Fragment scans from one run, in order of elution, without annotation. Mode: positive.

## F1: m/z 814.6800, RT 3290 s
[
184.008	100
184.975	12
629.562	19
755.542	3
795.758	3
796.725	21
]

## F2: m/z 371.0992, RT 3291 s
[
91.057	17
149.044	6
266.998	6
268.977	7
285.008	100
299.060	7
355.068	19
]

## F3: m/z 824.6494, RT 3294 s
[
184.031	99
185.023	3
551.526	5
625.534	4
639.573	3
643.643	6
644.686	4
661.671	3
683.636	100
684.303	4
764.600	8
765.612	8
]

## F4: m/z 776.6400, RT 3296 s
[
184.019	81
185.001	19
186.010	7
385.248	36
387.256	6
390.256	18
392.276	100
577.548	6
591.563	14
633.619	6
634.619	9
635.619	81
652.616	12
733.610	8
758.572	18
]

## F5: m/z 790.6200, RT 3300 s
[
184.005	100
185.013	12
186.004	4
605.570	25
649.538	7
731.533	3
]

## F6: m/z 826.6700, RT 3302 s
[
184.015	46
627.541	49
684.639	4
685.649	100
767.522	4
]

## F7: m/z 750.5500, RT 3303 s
[
184.073	100
185.076	26
186.077	11
361.273	3
371.045	9
372.047	4
387.288	11
]

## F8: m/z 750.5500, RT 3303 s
[
184.041	57
185.023	20
186.034	7
359.325	8
361.257	20
364.270	100
365.280	5
371.043	31
372.071	10
387.301	44
390.274	65
392.292	31
609.580	15
626.621	16
707.593	4
732.595	30
]

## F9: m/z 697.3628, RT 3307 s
[
311.266	6
323.330	100
340.035	23
473.299	3
529.419	4
573.554	10
623.604	5
641.537	40
679.717	50
680.409	72
]

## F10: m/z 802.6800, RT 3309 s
[
183.998	34
184.992	5
603.573	4
640.657	100
641.349	3
660.654	3
661.640	32
759.510	11
784.660	3
]

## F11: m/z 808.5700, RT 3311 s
[
184.032	35
294.304	4
392.276	100
417.335	50
420.333	5
421.340	6
446.341	11
625.567	5
628.651	19
646.637	9
667.654	33
749.574	28
790.677	19
]

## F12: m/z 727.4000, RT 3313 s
[
333.381	18
334.387	8
335.381	16
340.039	12
340.941	9
342.064	14
351.324	100
352.417	38
353.341	55
362.327	3
363.283	4
364.187	22
365.323	20
366.335	6
586.573	11
629.664	4
668.572	32
671.582	8
684.592	4
708.794	10
709.657	29
710.456	94
]

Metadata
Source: Homo sapiens
Instrument: LTQ Orbitrap Velos
Preparation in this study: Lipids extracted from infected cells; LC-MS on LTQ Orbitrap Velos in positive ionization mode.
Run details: method: lipidomics, positive ionization, LTQ Orbitrap Velos; material: cells; strain: 2B4; time: 12 h post-infection; dose: MOI 5; treatment: mock infection
Title: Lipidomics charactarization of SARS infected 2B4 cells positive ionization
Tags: proteomics
Repository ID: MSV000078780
